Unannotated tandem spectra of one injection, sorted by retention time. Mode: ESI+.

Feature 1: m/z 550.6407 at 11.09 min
m/z|I(rel) (%)
250.2603|5
264.2765|14
265.2783|3
268.2686|2
282.2827|5
298.3554|3
299.3559|2
328.3260|3
548.6240|8
550.6404|100

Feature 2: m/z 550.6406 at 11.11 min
m/z|I(rel) (%)
123.0457|2
250.2628|2
264.2752|3
296.3428|2
298.3537|3
491.2543|2
547.3914|1
547.5994|2
548.6193|5
550.6400|100

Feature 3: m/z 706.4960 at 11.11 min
m/z|I(rel) (%)
551.3391|6
589.4915|65
590.4980|20
703.0031|10
703.4389|4
703.5129|8
703.5651|7
704.0019|5
706.4950|100

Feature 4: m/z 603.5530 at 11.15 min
m/z|I(rel) (%)
255.1302|4
600.5571|5
601.4243|6
601.4911|6
601.5392|12
603.5543|100

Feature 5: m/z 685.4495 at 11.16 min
m/z|I(rel) (%)
164.0124|6
177.0905|3
615.5075|87
616.4438|3
616.5121|33
617.5136|5
682.4693|4
683.5655|3
683.6406|5
685.4462|100

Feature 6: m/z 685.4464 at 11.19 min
m/z|I(rel) (%)
90.9795|3
120.9674|3
164.0091|3
563.4798|4
615.5076|40
616.5115|13
683.4454|5
683.5303|3
683.5972|8
685.4479|100

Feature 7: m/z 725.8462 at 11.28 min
m/z|I(rel) (%)
589.4845|4
615.5029|7
685.4460|64
686.4498|24
687.4512|4
722.4707|3
725.8436|100

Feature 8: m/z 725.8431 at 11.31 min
m/z|I(rel) (%)
237.1129|5
313.2069|4
603.4981|4
641.5118|3
685.4454|46
686.4525|29
687.4590|5
722.5511|3
725.8423|100

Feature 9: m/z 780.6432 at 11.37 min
m/z|I(rel) (%)
777.0544|2
780.6465|100

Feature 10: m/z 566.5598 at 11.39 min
m/z|I(rel) (%)
236.2416|11
237.2457|2
252.2745|12
253.2759|2
264.2736|100
265.2773|19
282.2845|20
283.2864|4
284.2987|3
548.5480|6

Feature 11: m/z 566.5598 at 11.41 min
m/z|I(rel) (%)
236.2413|14
237.2445|3
252.2725|11
254.2517|3
264.2731|100
265.2763|22
282.2835|18
283.2870|5
284.2985|2
548.5490|5

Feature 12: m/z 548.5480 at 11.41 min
m/z|I(rel) (%)
236.2409|16
237.2447|4
252.2730|10
254.2512|4
264.2733|100
265.2771|23
282.2845|15
283.2845|3
545.4089|3
548.5414|3

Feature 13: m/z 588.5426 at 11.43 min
m/z|I(rel) (%)
139.0778|1
183.0661|1
237.1151|1
250.2579|2
262.2571|8
585.5292|3
588.5417|100

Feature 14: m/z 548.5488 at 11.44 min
m/z|I(rel) (%)
236.2403|27
237.2458|5
252.2741|15
253.2744|4
264.2733|100
265.2758|19
282.2837|13
283.2908|4
545.3737|3
545.4092|7

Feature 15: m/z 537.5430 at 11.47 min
m/z|I(rel) (%)
281.3000|18
282.2844|100
283.2872|21
284.2915|2
299.3110|20
300.3125|5
537.5403|2

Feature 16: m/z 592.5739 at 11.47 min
m/z|I(rel) (%)
250.2595|8
262.2576|100
263.2605|18
280.2675|18
281.2686|4
556.5567|3
557.5611|2
574.5621|5
589.4368|2
589.5479|5

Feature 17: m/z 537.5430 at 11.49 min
m/z|I(rel) (%)
281.2996|17
282.2843|100
283.2873|20
284.2923|2
299.3105|19
300.3137|4
537.5431|3

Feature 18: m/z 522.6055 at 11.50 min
m/z|I(rel) (%)
256.2683|5
264.2693|2
268.3043|21
269.3112|2
270.3178|3
271.3236|2
461.2578|2
506.5367|4
507.5476|2
522.6046|100

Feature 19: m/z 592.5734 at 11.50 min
m/z|I(rel) (%)
181.0856|4
250.2590|11
262.2581|100
263.2625|24
264.2733|9
280.2665|17
281.2726|4
544.5590|4
589.4327|10
589.5414|4

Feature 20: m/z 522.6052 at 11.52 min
m/z|I(rel) (%)
256.2671|12
257.2731|2
268.3050|41
269.3070|6
270.3212|3
286.3140|4
298.3508|2
506.5357|9
507.5374|3
522.6056|100

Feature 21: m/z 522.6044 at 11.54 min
m/z|I(rel) (%)
256.2672|6
264.2749|3
268.3044|17
269.3100|4
270.3162|4
282.2844|2
286.3116|2
298.3515|3
506.5319|4
522.6033|100

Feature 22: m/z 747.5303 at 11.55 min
m/z|I(rel) (%)
184.0743|5
283.2640|8
465.3743|6
744.5103|4
744.8523|70
745.1873|82
745.5178|59
745.8601|34
747.5325|100

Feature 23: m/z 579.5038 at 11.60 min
m/z|I(rel) (%)
209.0815|3
576.4207|4
577.3391|3
577.3994|5
579.5035|100

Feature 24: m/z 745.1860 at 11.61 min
m/z|I(rel) (%)
95.0868|5
181.0842|5
305.1778|5
389.2554|4
703.5066|4
741.6857|5
742.6794|6
745.1852|100

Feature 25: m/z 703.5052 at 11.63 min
m/z|I(rel) (%)
299.0673|4
700.6401|4
701.4572|3
701.5075|3
701.6428|4
703.5062|100

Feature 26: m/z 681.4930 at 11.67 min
m/z|I(rel) (%)
90.9783|3
237.1141|5
283.2678|7
617.5157|35
618.5267|9
678.4579|3
679.4822|5
681.4901|100

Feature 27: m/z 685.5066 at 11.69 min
m/z|I(rel) (%)
617.5174|100
618.5248|59
619.5276|14
681.9971|21
682.4937|14
682.5824|9
682.9942|6
683.4935|6
683.6127|5
683.9982|7

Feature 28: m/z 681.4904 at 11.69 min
m/z|I(rel) (%)
123.0502|6
183.0639|5
195.1032|6
283.2702|5
296.1793|5
617.5157|100
618.5219|27
679.3737|5
679.4754|9
681.4897|43

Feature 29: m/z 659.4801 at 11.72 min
m/z|I(rel) (%)
123.0466|7
283.2632|9
521.4674|5
591.5027|5
656.5608|4
656.6104|13
657.3683|6
657.5209|4
659.4768|100

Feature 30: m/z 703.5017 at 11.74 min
m/z|I(rel) (%)
80.9498|4
297.0805|3
633.5712|6
634.5823|20
635.5848|4
643.5334|10
644.5366|8
700.6378|4
701.6110|3
703.5013|100

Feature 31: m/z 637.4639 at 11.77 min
m/z|I(rel) (%)
283.2679|35
284.2743|9
311.3014|19
634.4643|10
634.5778|37
635.3969|13
635.4387|9
635.4950|16
635.5940|18
637.4631|100

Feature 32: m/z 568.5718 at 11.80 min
m/z|I(rel) (%)
266.2872|33
267.2902|7
282.2846|8
284.2986|100
285.3016|20
302.3090|9
532.5507|7
550.5616|91
551.5659|42
552.5691|9

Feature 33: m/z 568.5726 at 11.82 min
m/z|I(rel) (%)
266.2874|39
267.2908|9
284.2987|100
285.3015|24
302.3111|10
532.5517|8
550.5626|85
551.5649|41
552.5684|7
568.5732|7

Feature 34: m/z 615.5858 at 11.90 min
m/z|I(rel) (%)
223.1015|1
283.2721|1
311.1505|1
613.5667|1
615.5853|100

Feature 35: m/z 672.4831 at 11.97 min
m/z|I(rel) (%)
123.0431|9
669.1282|6
669.6043|7
670.5906|7
670.9660|6
672.4840|100

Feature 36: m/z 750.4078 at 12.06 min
m/z|I(rel) (%)
709.3831|100
710.3864|50
711.3829|57
712.3855|20
713.3878|4

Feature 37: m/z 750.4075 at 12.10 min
m/z|I(rel) (%)
709.3821|100
710.3861|50
711.3821|53
712.3851|19
713.3857|4

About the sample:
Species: Homo sapiens
Mass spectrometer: maXis
Preparation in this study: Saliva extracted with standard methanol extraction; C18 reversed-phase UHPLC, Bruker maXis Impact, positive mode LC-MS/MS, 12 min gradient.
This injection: material: saliva; extract: methanol; treatment: before tooth brushing; time: time point 1
Data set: SEED - Saliva Metabolomics
Keywords: SEED, Saliva
MassIVE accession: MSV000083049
